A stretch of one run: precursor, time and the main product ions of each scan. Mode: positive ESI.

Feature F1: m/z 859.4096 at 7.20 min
101.060	3
105.032	4
106.031	2
115.074	6
149.062	2
163.076	3
163.147	2
177.090	15
178.094	3
202.121	2
217.135	2
227.120	2
271.056	2
311.149	2
315.179	4
316.178	3
345.127	2
377.198	3
399.168	4
423.191	2
477.252	4
478.258	2
483.213	7
537.259	4
545.235	4
599.291	3
692.442	2
737.364	2
738.384	2
745.330	3
746.347	2
855.460	7
856.462	7
856.585	4
857.463	4
859.408	100

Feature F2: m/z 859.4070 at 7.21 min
105.033	6
107.085	6
171.112	6
177.090	8
178.091	7
183.120	7
201.112	7
209.149	8
217.152	7
227.125	6
233.122	7
297.209	6
317.180	6
340.271	7
377.192	6
420.344	6
427.174	7
483.212	7
529.365	7
545.519	7
546.234	7
555.375	7
568.296	6
599.293	6
602.313	8
663.517	8
683.322	7
737.383	9
745.343	7
844.554	7
855.450	8
856.525	7
857.473	12
857.510	10
857.576	8
859.407	100

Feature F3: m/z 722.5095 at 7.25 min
104.104	3
105.032	7
107.087	2
109.067	3
163.112	2
166.045	2
177.091	2
179.098	2
184.098	3
197.095	3
201.022	3
201.112	2
221.154	4
222.138	2
277.218	2
284.270	3
287.289	2
292.182	2
325.129	2
337.102	4
365.153	3
378.200	2
381.107	3
399.152	2
499.787	3
685.553	3
701.521	2
718.559	10
719.300	4
719.428	5
719.564	8
720.312	3
720.431	3
720.477	4
720.566	5
722.511	100

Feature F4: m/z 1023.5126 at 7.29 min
111.044	4
112.046	3
116.037	2
143.083	2
149.093	2
201.113	8
234.133	2
238.151	2
255.156	7
273.166	2
289.185	2
293.199	2
364.352	2
369.295	4
400.226	2
401.218	3
402.223	2
423.194	3
569.249	2
581.369	10
582.365	2
623.311	3
624.315	3
677.345	3
769.354	2
823.414	5
878.429	2
937.828	2
1001.533	3
1002.529	2
1003.539	3
1018.548	3
1019.560	6
1020.565	5
1021.570	2
1023.513	100

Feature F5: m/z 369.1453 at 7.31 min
95.085	1
105.033	17
106.034	3
119.083	1
123.046	5
129.051	1
131.075	1
141.020	1
142.167	1
163.074	1
165.068	1
167.000	2
168.005	1
169.014	3
177.048	1
177.091	14
178.090	3
179.001	1
197.020	1
203.025	3
232.287	1
239.057	2
250.097	1
257.065	4
271.029	1
275.078	2
289.034	1
307.041	2
307.106	1
326.313	1
341.125	2
345.103	2
361.095	4
364.111	2
367.262	1
369.145	100

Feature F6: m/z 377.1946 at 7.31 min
105.032	33
106.035	11
111.040	12
123.042	6
177.089	93
178.094	9
179.064	5
183.101	13
184.107	4
201.105	4
203.075	8
204.086	5
232.071	5
250.085	26
251.046	10
251.087	5
377.195	100

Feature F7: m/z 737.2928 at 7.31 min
95.087	2
105.033	3
106.032	2
117.074	2
121.094	2
146.093	2
147.119	2
153.968	2
177.089	5
227.122	2
242.012	2
292.059	2
292.192	2
293.182	2
306.031	2
369.138	2
377.196	4
378.136	2
378.243	2
380.252	2
401.221	2
410.259	2
427.199	2
448.320	2
454.127	2
511.320	2
512.296	2
537.358	2
572.508	2
594.175	3
720.498	2
731.235	2
734.522	2
735.415	2
735.504	2
737.290	100

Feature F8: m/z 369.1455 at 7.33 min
91.057	3
95.050	4
105.033	17
123.043	5
141.020	3
142.934	3
147.112	3
159.031	4
160.987	5
169.040	3
177.090	19
178.090	5
179.002	3
189.160	3
197.014	4
203.023	5
221.034	3
239.057	9
257.061	5
258.070	3
259.215	3
269.064	3
273.270	3
275.079	11
290.299	7
294.279	3
304.173	3
307.042	4
337.315	4
343.096	5
345.096	3
347.257	4
361.100	5
366.130	6
367.139	7
369.145	100

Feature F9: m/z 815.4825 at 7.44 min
125.059	5
129.082	5
135.077	5
149.137	6
155.112	4
167.104	5
177.090	6
184.074	5
205.084	6
226.817	5
240.128	5
251.047	5
270.065	5
283.264	5
344.026	5
367.098	5
407.319	5
421.260	9
422.258	12
423.266	7
423.301	5
424.274	6
425.060	5
425.287	100
426.285	27
427.242	5
427.294	7
429.266	12
476.668	5
580.389	5
618.300	5
721.491	5
799.273	5
813.415	5
813.489	5
813.574	6

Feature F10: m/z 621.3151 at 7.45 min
99.045	2
105.032	8
111.041	3
129.053	2
146.002	2
151.107	2
157.124	2
177.090	10
178.095	3
203.108	2
205.028	2
205.084	3
209.119	2
226.141	2
230.132	2
233.076	14
243.228	2
251.045	3
255.145	2
293.240	2
309.279	5
377.197	4
378.193	4
379.063	2
379.197	2
399.175	3
400.185	4
417.187	10
418.184	3
430.294	2
481.148	2
507.259	2
603.343	2
615.406	2
619.414	4
621.315	100

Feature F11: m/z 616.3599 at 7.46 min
105.033	12
111.044	6
123.043	9
137.034	7
177.090	38
202.117	4
221.134	4
265.080	6
282.694	4
306.166	5
377.194	100
378.198	34
379.207	5
405.233	17
417.184	6
459.173	7
477.302	5
478.299	6
599.328	10
600.337	6
614.361	4

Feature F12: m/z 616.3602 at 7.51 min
105.032	20
111.044	12
123.045	9
147.028	4
177.089	45
178.092	9
183.100	6
201.111	6
257.066	5
377.195	100
378.196	25
379.199	6
405.236	17
428.237	4
448.236	11
477.296	6
599.339	14
600.336	6

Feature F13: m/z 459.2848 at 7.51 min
95.081	7
133.100	7
141.067	7
145.120	30
146.124	6
175.015	20
175.127	6
176.041	8
188.144	6
193.025	7
201.146	6
205.193	7
207.205	8
219.202	7
260.240	6
263.063	10
263.964	8
269.225	8
273.155	7
277.221	8
307.270	8
310.008	7
319.128	100
320.136	22
367.334	7
407.204	8
414.073	8
416.186	10
417.365	6
425.335	11
441.331	19
454.733	7
457.253	7
457.289	10
457.345	15
459.282	22

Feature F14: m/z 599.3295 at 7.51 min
101.063	5
105.034	28
111.044	6
120.042	4
120.090	5
123.045	4
137.035	11
139.107	5
141.114	8
177.089	47
178.094	10
183.099	7
196.105	5
201.111	29
241.167	6
253.184	11
265.082	5
266.087	5
273.167	12
274.188	5
285.280	5
328.187	7
328.684	5
377.193	100
378.197	23
401.216	9
405.249	5
428.237	5
429.284	6
473.270	7
477.295	12
581.395	5
595.386	7
596.383	26
597.299	12
597.395	18

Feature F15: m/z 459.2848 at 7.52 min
89.061	6
103.052	6
109.101	6
130.076	6
145.121	69
146.126	10
167.099	8
175.013	10
175.056	6
185.132	7
189.054	6
201.029	8
201.077	7
213.186	6
245.057	10
263.063	12
313.272	10
319.129	100
320.131	35
321.137	13
325.272	6
340.205	6
347.327	6
355.069	6
395.329	9
403.221	8
411.217	7
415.057	6
425.339	7
428.214	6
439.380	9
440.357	7
440.432	6
457.255	19
457.344	9
459.284	76

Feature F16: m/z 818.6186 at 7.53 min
127.109	3
127.140	3
177.110	4
177.130	3
199.118	3
221.138	3
223.156	3
251.046	9
253.194	3
260.131	3
265.154	7
270.837	3
271.262	3
299.292	3
302.217	3
315.077	3
343.223	3
391.199	5
392.188	3
399.244	3
401.280	3
425.292	9
427.494	3
428.290	3
429.297	4
459.276	6
481.263	6
482.271	4
591.369	3
613.465	3
627.340	3
669.887	3
799.520	3
801.589	11
802.606	10
818.618	100

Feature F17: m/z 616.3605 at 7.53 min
102.065	5
105.031	32
106.036	9
111.044	14
125.095	5
126.968	5
127.075	4
137.034	8
153.091	4
177.089	72
178.094	18
183.101	9
195.129	6
201.113	7
233.109	5
236.066	4
253.175	5
265.080	11
269.138	4
277.142	5
353.258	5
377.194	100
378.199	59
379.202	11
397.165	5
399.182	6
405.241	14
420.261	5
441.347	4
447.756	5
477.294	9
478.285	8
540.445	14
599.333	23
600.339	14
613.434	5

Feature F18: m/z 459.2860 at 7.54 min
135.119	7
137.137	8
145.122	47
146.123	14
155.091	8
157.002	7
157.030	7
159.160	7
172.945	7
173.110	7
175.014	36
175.061	6
201.159	14
205.196	8
207.171	6
231.213	8
239.217	7
241.250	7
243.177	7
244.171	7
245.151	8
263.072	16
279.231	7
293.209	8
307.263	10
319.128	100
320.133	23
361.286	6
371.867	7
415.328	8
419.292	7
438.345	9
439.354	10
457.251	21
457.286	19
459.287	63

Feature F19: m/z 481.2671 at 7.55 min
112.084	3
135.116	3
141.117	6
143.081	4
154.998	4
163.066	3
182.864	3
211.101	3
212.954	3
221.134	4
227.024	3
227.123	3
241.087	3
246.132	3
265.109	3
266.016	3
271.158	3
276.269	3
281.171	3
283.172	4
299.197	3
303.196	4
309.279	5
325.279	3
333.190	4
341.106	6
341.313	7
356.194	3
411.174	3
443.823	3
461.351	5
462.362	3
467.339	4
479.331	6
479.362	5
481.267	100

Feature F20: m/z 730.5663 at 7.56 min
91.054	2
105.033	2
119.083	1
133.086	3
161.082	1
177.112	3
184.100	2
227.129	2
233.040	2
256.275	1
265.167	2
299.294	2
309.187	3
337.103	26
338.106	10
339.114	2
343.315	3
413.269	1
441.266	2
472.329	2
504.305	2
539.393	2
568.154	2
586.430	2
615.440	3
625.405	1
633.451	11
634.465	3
693.497	2
695.469	2
713.538	12
714.542	4
715.548	1
723.402	2
727.448	2
730.567	100

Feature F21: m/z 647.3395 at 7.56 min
100.051	3
107.015	4
124.986	3
134.088	3
142.937	5
177.090	4
195.059	6
213.157	3
215.083	3
239.085	5
245.057	3
261.111	7
271.190	3
283.259	3
287.142	3
295.221	3
331.166	3
337.100	14
349.230	3
365.129	8
426.390	3
428.371	3
455.329	4
483.370	5
486.318	3
517.367	3
527.388	20
528.391	10
543.389	5
567.371	4
567.444	5
568.445	4
609.440	3
610.445	3
629.402	3
647.337	100

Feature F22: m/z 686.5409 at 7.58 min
133.085	4
177.090	3
177.110	9
183.214	2
199.130	2
201.111	2
221.136	3
233.067	2
243.122	2
265.165	6
299.295	3
300.290	2
309.189	4
337.097	3
341.703	2
343.326	2
377.198	4
427.737	2
431.370	2
442.266	2
443.386	2
459.272	4
571.413	5
589.428	38
590.431	12
591.436	3
605.403	5
607.392	2
625.488	3
669.511	24
670.518	9
671.391	2
671.512	2
680.971	6
684.826	3
686.540	100

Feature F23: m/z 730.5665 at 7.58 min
177.112	6
337.103	100
338.106	42
339.107	8
339.283	5
615.442	15
633.452	79
634.456	27
635.457	9
713.534	8
714.545	9
730.563	47

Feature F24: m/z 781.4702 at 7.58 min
101.056	3
106.073	3
129.054	4
131.089	3
207.031	4
228.963	3
229.129	3
239.177	3
250.827	3
251.044	19
252.048	6
253.042	3
283.108	3
365.147	3
366.156	4
369.151	3
377.199	5
379.152	3
391.200	7
413.204	5
424.200	3
469.249	3
510.291	4
529.278	3
618.498	3
655.339	8
656.338	4
659.471	8
695.398	7
727.519	3
742.439	4
761.492	5
766.719	4
779.416	35
779.525	6
781.470	100

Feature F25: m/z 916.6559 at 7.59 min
109.101	14
175.096	9
229.924	16
238.958	14
245.939	15
247.932	19
249.933	13
250.909	28
251.039	17
309.276	60
310.281	31
319.932	23
321.930	52
341.931	21
342.920	12
389.936	11
411.939	18
431.943	14
433.939	21
451.953	10
453.950	42
460.005	9
461.992	11
472.935	13
523.963	12
545.951	16
563.966	14
564.967	12
565.964	59
566.946	12
657.978	13
677.975	100
678.972	16
789.991	77
807.997	13
916.652	96

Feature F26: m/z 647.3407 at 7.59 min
119.085	7
133.085	16
145.095	7
147.112	8
173.136	7
221.136	8
227.168	7
233.115	9
239.084	7
239.171	8
261.105	7
283.168	12
295.057	7
295.235	7
301.246	7
303.237	10
326.262	8
329.210	7
337.103	41
371.230	9
372.231	8
377.227	8
411.355	7
411.730	8
437.375	7
445.366	12
527.395	15
567.444	20
568.454	20
627.487	12
628.509	9
631.360	9
637.474	10
643.518	10
645.443	9
647.339	100

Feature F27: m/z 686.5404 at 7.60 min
89.063	3
133.085	3
134.090	3
147.085	3
155.174	3
159.117	3
173.138	3
177.094	3
203.076	3
221.134	3
233.066	5
265.161	7
299.295	5
343.320	4
371.228	5
377.189	3
441.282	4
487.937	3
530.399	4
547.280	3
571.414	7
589.428	25
590.430	13
591.428	3
603.304	4
605.405	5
606.404	3
607.398	4
662.308	3
669.508	10
670.518	9
671.401	8
671.518	7
672.405	4
677.348	3
686.539	100

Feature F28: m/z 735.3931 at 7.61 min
97.061	2
103.044	2
105.035	2
133.086	3
142.935	3
143.086	2
189.092	2
208.068	2
235.043	2
239.087	3
243.122	3
256.087	2
287.144	2
365.131	2
375.201	3
391.278	2
392.279	2
414.187	2
414.288	2
421.249	2
436.303	3
439.327	2
460.287	3
527.381	3
543.377	2
554.246	2
563.359	2
615.444	37
616.447	9
617.451	7
633.454	6
634.458	6
635.452	4
636.476	3
655.499	7
735.392	100

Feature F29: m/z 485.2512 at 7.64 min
95.087	1
112.086	2
123.122	1
141.111	2
141.928	1
142.937	3
144.942	1
153.057	1
213.109	5
227.129	1
231.121	5
255.201	1
263.244	2
313.270	5
314.288	3
317.239	2
361.271	2
405.358	2
427.807	1
433.815	1
438.783	1
441.224	4
442.230	6
443.225	2
443.319	2
444.226	1
465.365	2
467.330	2
467.360	2
469.354	6
471.356	1
482.267	2
482.350	2
483.321	2
483.350	2
485.251	100

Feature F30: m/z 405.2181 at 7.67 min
105.101	4
133.140	4
175.069	8
179.115	5
203.243	5
215.093	7
233.109	11
251.126	100
252.126	13
269.140	6
283.350	28
284.355	9
378.347	4

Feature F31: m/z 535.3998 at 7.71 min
124.118	5
133.128	40
177.169	14
221.208	8
265.241	6
342.392	6
361.857	5
377.331	7
406.377	10
414.892	9
417.871	9
419.360	6
481.411	7
492.457	5
492.927	7
493.477	8
507.451	6
523.423	6
525.450	8
527.054	100
527.296	7
527.554	56
528.056	23
529.534	34
530.031	12
530.524	9

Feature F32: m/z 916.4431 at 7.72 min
105.066	28
111.078	20
123.081	13
129.094	9
177.146	100
178.149	12
183.159	7
201.173	6
202.177	5
248.009	9
250.988	6
255.240	6
320.033	5
322.025	8
377.313	34
378.313	8
434.081	10
454.092	6
545.409	12
566.139	16
577.482	17
578.484	7
599.471	10
658.186	5
678.195	16
705.570	7
777.641	8
778.649	4
790.240	18
799.643	7
899.724	6

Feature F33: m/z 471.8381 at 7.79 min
133.085	15
175.017	5
177.111	5
221.136	9
232.128	15
243.153	11
254.140	5
270.284	5
276.157	6
278.209	6
319.133	5
322.242	7
340.209	24
340.709	9
342.284	5
348.720	10
349.216	8
351.198	19
351.699	9
391.326	6
409.336	6
460.847	83
461.348	50
461.851	16
462.347	9
463.325	79
463.827	52
464.330	10
469.363	41
469.861	28
471.837	100

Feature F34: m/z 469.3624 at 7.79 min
105.033	6
105.074	5
109.101	5
123.118	6
133.085	7
177.095	6
177.164	5
178.091	6
221.142	5
225.254	6
309.185	5
313.314	4
320.183	4
340.207	10
341.778	4
348.720	14
351.200	8
351.698	5
357.333	5
377.217	4
409.356	5
435.223	5
437.229	6
450.290	4
460.846	100
461.348	50
461.848	11
463.323	48
463.826	31
464.329	18
469.360	63

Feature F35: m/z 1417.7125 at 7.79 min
145.103	4
159.117	4
177.090	5
183.100	4
205.102	4
219.117	4
255.162	5
273.182	6
285.166	5
376.216	4
377.200	11
397.736	4
436.337	4
443.174	4
449.061	5
477.255	4
481.268	4
496.282	4
549.203	4
556.810	4
579.309	5
626.429	5
662.359	4
673.303	5
695.370	4
722.434	4
784.442	4
797.829	4
878.067	4
882.615	4
945.438	5
1041.469	4
1412.746	9
1413.755	8
1415.773	4
1417.710	100

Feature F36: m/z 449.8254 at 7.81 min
122.061	8
133.085	24
149.025	8
177.091	11
177.110	10
178.100	8
199.129	9
210.115	15
254.144	26
269.210	10
313.310	11
315.366	8
318.195	14
318.697	13
329.185	25
329.683	10
333.186	11
340.719	8
355.268	8
417.327	8
430.306	13
433.807	7
434.905	8
437.235	9
438.832	42
439.334	16
440.821	10
441.311	100
441.811	66
442.325	12
442.823	8
447.344	14
447.843	27
449.824	47

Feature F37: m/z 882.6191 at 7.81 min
125.131	2
127.116	2
133.084	2
149.132	2
167.081	2
177.107	2
184.122	2
185.076	1
189.122	2
205.122	2
216.965	2
243.060	2
253.257	2
262.255	2
350.112	2
359.270	2
365.119	2
437.321	2
438.328	2
482.813	2
529.259	2
537.373	3
541.364	2
631.390	2
770.506	2
819.687	2
822.462	2
848.580	2
877.655	3
878.671	14
879.581	2
879.671	12
879.995	2
880.566	3
880.678	3
882.620	100

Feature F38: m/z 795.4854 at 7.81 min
105.033	3
125.066	3
177.081	3
197.003	3
201.112	4
237.103	3
265.190	3
277.175	3
336.873	3
341.266	5
341.317	3
365.131	6
385.274	3
417.109	3
455.221	5
456.227	3
461.332	3
487.301	3
495.294	3
509.303	3
516.842	3
523.291	4
577.297	3
669.347	8
674.036	3
709.414	4
713.458	3
723.434	4
747.512	3
758.491	3
768.030	3
791.475	3
792.533	6
793.447	5
793.570	7
795.487	100

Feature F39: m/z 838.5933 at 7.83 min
133.100	1
134.095	1
137.095	1
165.088	1
173.155	2
210.089	1
216.125	1
225.254	1
266.934	1
283.055	1
305.137	1
313.279	1
314.315	2
337.105	2
365.133	3
373.275	1
387.032	1
395.135	1
395.206	1
419.227	1
495.275	1
523.357	7
523.580	1
524.364	3
728.469	1
816.613	1
817.613	2
818.630	2
819.573	1
834.639	12
835.643	10
836.039	1
836.536	3
836.647	4
837.030	1
838.593	100

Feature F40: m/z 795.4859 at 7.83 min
95.083	3
111.043	5
133.102	3
147.063	5
175.148	3
177.119	3
199.160	3
223.134	3
242.107	3
245.076	3
273.171	3
292.167	4
293.209	3
315.172	3
341.275	3
359.289	3
418.283	3
456.296	3
469.247	3
478.371	3
502.304	3
509.307	3
523.288	5
558.279	3
577.303	10
602.435	3
661.449	3
669.345	10
723.430	4
724.436	4
728.378	3
774.519	4
792.574	4
792.645	3
793.564	46
795.487	100

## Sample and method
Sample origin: Homo sapiens
MS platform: maXis
Material: skin swab
Project: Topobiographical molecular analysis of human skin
